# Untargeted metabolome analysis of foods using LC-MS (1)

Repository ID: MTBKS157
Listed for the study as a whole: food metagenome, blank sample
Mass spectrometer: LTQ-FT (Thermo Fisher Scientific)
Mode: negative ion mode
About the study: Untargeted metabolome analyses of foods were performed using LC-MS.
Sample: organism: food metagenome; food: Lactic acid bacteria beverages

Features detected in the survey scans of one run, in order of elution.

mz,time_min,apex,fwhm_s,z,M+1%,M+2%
613.797,45.16,4.7e3,16,-,-,-
771.415,45.20,1.3e4,13,1,40,-
341.109,45.20,9.3e3,17,1,19,-
1077.471,45.20,8.0e3,19,1,66,-
817.421,45.20,4.7e3,13,1,31,-
1261.572,45.25,3.9e3,17,2,167,-
1275.713,45.35,1.2e4,16,1,74,30
1252.602,45.39,8.7e3,13,1,64,23
1229.651,45.39,4.7e3,10,2,133,-
1307.615,45.43,2.8e4,12,2,155,-
1233.703,45.43,2.5e4,15,1,59,21
1305.087,45.43,7.4e3,15,2,173,-
613.757,45.43,6.0e3,8,-,-,-
552.382,45.43,3.8e3,31,-,-,-
1247.719,45.43,3.6e3,12,1,81,-
225.062,45.47,1.4e4,57,1,10,-
1247.658,45.47,1.1e4,15,1,82,26
341.109,45.47,9.6e3,227,-,-,-
613.765,45.47,9.0e3,12,-,-,-
239.145,45.47,6.4e3,10,-,-,-
552.390,45.47,6.0e3,25,-,-,-
1195.769,45.47,5.8e3,12,1,72,-
1279.644,45.47,4.9e3,12,1,42,-
1195.534,45.47,4.2e3,12,1,54,-
424.919,45.47,4.2e3,25,-,-,-
394.567,45.47,4.2e3,18,-,-,-
1249.607,45.47,4.0e3,15,1,82,-
1255.710,45.47,3.8e3,12,1,81,-
1221.636,45.47,3.5e3,28,1,87,-
853.459,45.51,1.7e4,12,1,43,-
179.056,45.51,1.4e4,266,-,-,-
1295.612,45.51,1.2e4,12,1,58,31
562.955,45.51,1.0e4,50,-,-,-
690.498,45.51,9.7e3,20,-,-,-
1237.697,45.51,8.5e3,15,1,58,-
1225.698,45.51,7.2e3,12,1,75,37
789.138,45.51,6.8e3,66,-,-,-
668.345,45.51,6.1e3,12,2,65,-
1339.639,45.51,5.3e3,18,-,-,-
1380.962,45.51,5.2e3,45,-,-,-
847.074,45.51,4.9e3,53,-,-,-
1263.675,45.51,4.7e3,18,1,69,-
920.658,45.51,4.1e3,53,-,-,-
424.929,45.51,4.0e3,12,-,-,-
239.346,45.51,3.9e3,10,-,-,-
483.724,45.51,3.8e3,52,-,-,-
1104.778,45.51,3.8e3,26,-,-,-
520.717,45.51,3.8e3,47,-,-,-
424.926,45.51,3.5e3,70,-,-,-
1337.699,45.55,1.2e4,12,1,62,21
1304.711,45.55,1.2e4,16,1,74,31
1197.638,45.55,7.8e3,15,1,30,-
962.559,45.55,6.0e3,15,1,65,-
1272.665,45.55,5.5e3,26,-,-,-
560.762,45.55,3.7e3,50,-,-,-
690.457,45.55,3.7e3,18,-,-,-
920.636,45.55,3.6e3,44,-,-,-
1050.541,45.59,1.9e4,11,1,58,17
690.470,45.59,8.4e3,23,-,-,-
613.746,45.59,8.1e3,10,-,-,-
552.372,45.59,5.4e3,18,-,-,-
486.210,45.64,1.7e4,23,1,21,-
1380.699,45.64,1.5e4,21,1,85,32
1385.714,45.64,1.3e4,18,2,173,-
1362.713,45.64,6.0e3,11,2,130,-
1373.701,45.69,4.1e3,16,1,75,-
1299.099,45.73,1.3e4,16,2,181,-
1180.545,45.73,1.3e4,16,2,120,-
1266.619,45.73,7.0e3,13,-,-,-
1093.662,45.73,5.0e3,16,-,-,-
1275.570,45.73,4.9e3,13,1,80,35
1275.713,45.77,2.1e4,16,1,72,25
1123.518,45.77,2.1e4,13,1,58,18
561.255,45.77,1.3e4,16,2,48,-
225.062,45.77,8.9e3,16,-,-,-
776.419,45.81,9.7e3,13,1,31,-
1026.460,45.81,4.6e3,16,1,53,-
1272.596,45.81,4.6e3,13,2,94,-
972.505,45.86,6.2e3,21,1,75,-
613.785,45.86,6.1e3,14,-,-,-
802.402,45.86,6.0e3,13,2,80,-
184.098,45.86,5.1e3,8,-,-,-
552.408,45.86,3.8e3,19,-,-,-
1336.712,45.91,4.3e3,14,1,84,-
364.161,45.95,9.9e3,21,1,18,-
184.097,45.95,9.3e3,24,1,10,-
1335.063,45.95,6.5e3,13,2,112,-
936.495,45.95,6.1e3,13,1,51,-
613.776,45.95,5.5e3,79,-,-,-
552.399,45.95,4.0e3,91,-,-,-
914.548,46.00,1.6e4,16,1,48,15
1308.016,46.00,4.9e3,16,1,78,-
1098.554,46.00,3.6e3,19,2,163,-
184.098,46.04,7.0e3,13,1,13,-
834.888,46.04,4.1e3,13,2,68,-
1365.751,46.08,2.3e4,13,1,62,27
825.426,46.08,9.3e3,16,1,40,-
225.062,46.08,8.9e3,43,-,-,-
903.905,46.08,6.6e3,13,2,103,-
789.120,46.08,4.1e3,27,-,-,-
880.901,46.13,1.2e4,13,2,94,-
1104.548,46.13,4.0e3,13,1,46,-
735.331,46.17,4.2e3,17,2,83,-
1128.679,46.17,4.2e3,11,1,47,-
1239.667,46.22,4.6e3,17,1,56,-
1099.546,46.31,1.3e4,18,1,67,18
1220.647,46.31,3.7e3,15,1,62,-
861.462,46.36,1.0e4,15,1,49,-
917.456,46.36,3.5e3,15,1,43,-
1024.458,46.41,1.3e4,15,2,126,-
1345.684,46.41,1.2e4,15,1,70,23
1267.601,46.52,1.7e4,16,1,75,28
1093.506,46.52,5.8e3,22,1,75,25
1148.613,46.57,5.9e3,18,2,106,-
1171.614,46.62,2.0e4,18,2,152,-
654.299,46.62,5.6e3,32,1,32,-
819.425,46.62,3.7e3,18,1,41,-
613.765,46.67,4.3e3,20,-,-,-
645.299,46.72,1.5e4,28,2,57,-
929.510,46.72,9.0e3,15,2,115,-
833.440,46.72,5.1e3,18,1,36,-
613.802,46.72,4.0e3,9,-,-,-
1291.607,46.77,1.5e4,30,1,63,27
1383.801,46.82,1.0e4,18,1,81,33
1021.548,46.86,8.4e3,19,1,58,20
165.056,46.86,3.7e3,26,-,-,-
799.874,46.90,1.2e4,17,2,81,-
225.062,46.90,9.0e3,20,-,-,-
753.868,46.90,5.1e3,16,2,96,-
822.877,46.90,5.0e3,17,2,88,-
507.172,46.90,4.3e3,17,1,25,-
1155.691,46.94,1.4e4,14,1,66,23
165.055,46.94,6.6e3,24,-,-,-
345.119,46.94,6.6e3,24,1,17,-
690.502,46.94,6.0e3,15,-,-,-
1237.616,46.94,5.4e3,13,1,63,36
236.093,46.98,1.5e4,20,-,-,-
959.972,46.98,5.5e3,18,2,110,-
936.969,46.98,5.5e3,15,2,118,-
752.395,46.98,4.7e3,13,2,108,-
912.419,46.98,4.4e3,15,-,-,-
774.409,47.01,2.5e4,13,2,83,-
1047.574,47.01,5.4e3,15,1,54,-
1040.475,47.01,4.7e3,15,1,72,-
702.328,47.01,4.3e3,13,-,-,-
273.044,47.01,3.8e3,18,-,-,-
782.331,47.05,1.2e4,15,1,35,32
809.351,47.05,1.1e4,15,1,32,-
424.934,47.05,4.2e3,26,-,-,-
394.583,47.05,4.1e3,11,-,-,-
1348.938,47.05,3.6e3,45,-,-,-
750.210,47.08,9.2e3,56,-,-,-
1124.127,47.08,7.2e3,26,-,-,-
552.398,47.08,6.0e3,25,-,-,-
394.573,47.08,4.8e3,18,-,-,-
424.923,47.08,4.6e3,25,-,-,-
845.085,47.08,4.4e3,31,-,-,-
671.969,47.08,4.0e3,29,-,-,-
690.488,47.12,1.2e4,17,-,-,-
613.770,47.12,1.2e4,18,-,-,-
964.836,47.12,1.1e4,28,-,-,-
962.255,47.12,1.0e4,28,-,-,-
562.076,47.12,9.7e3,28,-,-,-
517.720,47.12,9.5e3,31,-,-,-
612.650,47.12,9.3e3,53,-,-,-
519.214,47.12,9.2e3,31,1,32,-
967.430,47.12,8.4e3,56,-,-,-
516.976,47.12,8.0e3,31,-,-,-
552.391,47.12,8.0e3,14,-,-,-
560.325,47.12,7.7e3,28,-,-,-
1120.625,47.12,7.5e3,29,-,-,-
677.026,47.12,7.4e3,31,-,-,-
259.746,47.12,6.4e3,10,-,-,-
610.571,47.12,6.3e3,28,-,-,-
1122.373,47.12,6.2e3,26,-,-,-
1380.941,47.12,5.8e3,28,-,-,-
673.226,47.12,5.7e3,34,-,-,-
518.466,47.12,5.5e3,31,-,-,-
259.946,47.12,5.4e3,10,-,-,-
920.643,47.12,4.9e3,19,-,-,-
846.079,47.12,4.9e3,28,-,-,-
1125.885,47.12,4.6e3,24,-,-,-
839.172,47.12,4.5e3,53,-,-,-
615.796,47.12,4.3e3,53,-,-,-
479.853,47.12,4.3e3,23,-,-,-
1104.757,47.12,4.2e3,47,-,-,-
562.515,47.12,3.9e3,28,-,-,-
966.131,47.12,3.8e3,28,-,-,-
460.330,47.12,3.6e3,26,-,-,-
480.494,47.12,3.6e3,26,-,-,-
179.056,47.16,1.3e4,51,1,9,-
225.062,47.16,1.2e4,25,-,-,-
747.095,47.16,8.1e3,31,-,-,-
748.649,47.16,7.0e3,56,-,-,-
563.838,47.16,6.2e3,31,-,-,-
1299.775,47.16,6.0e3,12,1,35,-
675.755,47.16,5.8e3,53,-,-,-
1127.650,47.16,5.8e3,26,-,-,-
1366.668,47.16,5.8e3,14,1,98,49
613.695,47.16,5.5e3,31,-,-,-
